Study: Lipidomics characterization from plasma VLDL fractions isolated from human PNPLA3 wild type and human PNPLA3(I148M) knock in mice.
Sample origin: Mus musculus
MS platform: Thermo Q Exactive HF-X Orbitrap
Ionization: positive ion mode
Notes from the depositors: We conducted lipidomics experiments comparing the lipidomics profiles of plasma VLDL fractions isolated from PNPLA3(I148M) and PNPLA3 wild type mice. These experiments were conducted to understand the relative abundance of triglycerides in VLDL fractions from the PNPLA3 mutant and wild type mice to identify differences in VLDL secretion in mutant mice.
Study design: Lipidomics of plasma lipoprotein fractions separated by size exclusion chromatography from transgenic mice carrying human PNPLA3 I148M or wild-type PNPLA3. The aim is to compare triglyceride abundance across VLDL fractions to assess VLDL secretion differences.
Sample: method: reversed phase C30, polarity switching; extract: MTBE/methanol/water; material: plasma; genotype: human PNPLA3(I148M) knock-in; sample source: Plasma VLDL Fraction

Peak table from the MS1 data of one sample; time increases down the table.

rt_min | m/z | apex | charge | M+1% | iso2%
12.19 | 232.1122 | 2.5e5 | - | - | -
12.19 | 750.7254 | 2.2e5 | - | - | -
12.19 | 726.6125 | 2.2e5 | - | - | -
12.19 | 267.2179 | 2.2e5 | - | - | -
12.19 | 425.3663 | 2.2e5 | - | - | -
12.19 | 323.1826 | 1.9e5 | - | - | -
12.19 | 788.7089 | 1.9e5 | - | - | -
12.19 | 267.1570 | 1.6e5 | - | - | -
12.20 | 725.5565 | 6.5e5 | - | - | -
12.20 | 201.8946 | 6.3e5 | - | - | -
12.20 | 422.7618 | 3.9e5 | - | - | -
12.20 | 723.7080 | 2.6e5 | - | - | -
12.20 | 243.1564 | 2.6e5 | - | - | -
12.20 | 443.3345 | 2.5e5 | - | - | -
12.20 | 269.1970 | 2.0e5 | - | - | -
12.20 | 333.1882 | 1.8e5 | - | - | -
12.20 | 244.1404 | 1.7e5 | - | - | -
12.20 | 841.7239 | 1.7e5 | - | - | -
12.22 | 814.7152 | 4.5e5 | 1 | 66 | -
12.22 | 409.3126 | 4.3e5 | - | - | -
12.22 | 393.4219 | 3.3e5 | - | - | -
12.22 | 776.5779 | 3.3e5 | - | - | -
12.22 | 224.9290 | 3.3e5 | - | - | -
12.22 | 331.1125 | 3.1e5 | - | - | -
12.22 | 225.0654 | 2.9e5 | - | - | -
12.22 | 325.1615 | 2.9e5 | - | - | -
12.22 | 799.7243 | 2.8e5 | - | - | -
12.22 | 557.4453 | 2.7e5 | - | - | -
12.22 | 686.5928 | 2.6e5 | - | - | -
12.22 | 253.2023 | 2.5e5 | - | - | -
12.22 | 393.3209 | 2.0e5 | - | - | -
12.22 | 707.6442 | 1.9e5 | - | - | -
12.22 | 351.3298 | 1.9e5 | - | - | -
12.22 | 249.1708 | 1.5e5 | - | - | -
12.22 | 290.2338 | 1.5e5 | - | - | -
12.23 | 663.6405 | 3.2e5 | - | - | -
12.23 | 223.1918 | 2.3e5 | - | - | -
12.23 | 363.3105 | 2.0e5 | - | - | -
12.23 | 512.3013 | 1.8e5 | - | - | -
12.25 | 237.0959 | 5.6e5 | - | - | -
12.25 | 800.7254 | 2.6e5 | - | - | -
12.25 | 208.1472 | 2.0e5 | - | - | -
12.26 | 251.1115 | 6.1e5 | - | - | -
12.26 | 269.0645 | 6.0e5 | - | - | -
12.26 | 681.5792 | 5.0e5 | 1 | 50 | -
12.26 | 279.1064 | 4.0e5 | - | - | -
12.26 | 253.1272 | 3.8e5 | - | - | -
12.26 | 281.1220 | 3.5e5 | - | - | -
12.26 | 786.6846 | 3.4e5 | - | - | -
12.26 | 315.1775 | 3.4e5 | - | - | -
12.26 | 333.2998 | 3.3e5 | - | - | -
12.26 | 339.1770 | 2.5e5 | - | - | -
12.26 | 304.2494 | 2.5e5 | - | - | -
12.26 | 546.4884 | 2.3e5 | - | - | -
12.26 | 223.1187 | 2.3e5 | - | - | -
12.26 | 266.1727 | 2.2e5 | - | - | -
12.26 | 226.1297 | 2.2e5 | - | - | -
12.28 | 303.1175 | 6.3e5 | - | - | -
12.28 | 265.0907 | 4.2e5 | - | - | -
12.28 | 381.1494 | 4.0e5 | - | - | -
12.28 | 360.3237 | 3.7e5 | - | - | -
12.28 | 268.1021 | 3.1e5 | - | - | -
12.28 | 241.2023 | 3.1e5 | - | - | -
12.28 | 310.2352 | 2.9e5 | - | - | -
12.28 | 700.6369 | 2.8e5 | - | - | -
12.28 | 720.6365 | 2.7e5 | - | - | -
12.28 | 208.1421 | 2.5e5 | - | - | -
12.28 | 240.1454 | 2.4e5 | - | - | -
12.28 | 276.1066 | 2.4e5 | - | - | -
12.28 | 203.1390 | 2.2e5 | - | - | -
12.28 | 212.1587 | 2.0e5 | - | - | -
12.28 | 254.1245 | 2.0e5 | - | - | -
12.28 | 270.2427 | 2.0e5 | - | - | -
12.29 | 283.0802 | 5.4e5 | - | - | -
12.29 | 353.1544 | 5.2e5 | - | - | -
12.29 | 339.1388 | 5.1e5 | - | - | -
12.29 | 556.5303 | 4.2e5 | - | - | -
12.29 | 771.5731 | 3.6e5 | - | - | -
12.29 | 276.1190 | 3.3e5 | - | - | -
12.29 | 477.4783 | 3.1e5 | - | - | -
12.29 | 277.1281 | 2.7e5 | - | - | -
12.29 | 350.2664 | 2.6e5 | - | - | -
12.29 | 229.1547 | 2.5e5 | - | - | -
12.29 | 344.1761 | 2.5e5 | - | - | -
12.29 | 647.6446 | 2.4e5 | - | - | -
12.29 | 341.1932 | 2.4e5 | - | - | -
12.29 | 269.1720 | 2.3e5 | - | - | -
12.29 | 301.4879 | 2.3e5 | - | - | -
12.29 | 546.2853 | 2.1e5 | - | - | -
12.29 | 257.1607 | 1.6e5 | - | - | -
12.29 | 333.2394 | 1.3e5 | - | - | -
12.30 | 223.0699 | 6.1e5 | - | - | -
12.30 | 282.1172 | 3.0e5 | - | - | -
12.30 | 301.1620 | 2.9e5 | - | - | -
12.30 | 736.6353 | 2.9e5 | - | - | -
12.30 | 535.5025 | 1.9e5 | - | - | -
12.32 | 240.1148 | 4.9e5 | - | - | -
12.32 | 224.9326 | 3.8e5 | - | - | -
12.32 | 275.1232 | 2.8e5 | - | - | -
12.32 | 445.3677 | 2.8e5 | - | - | -
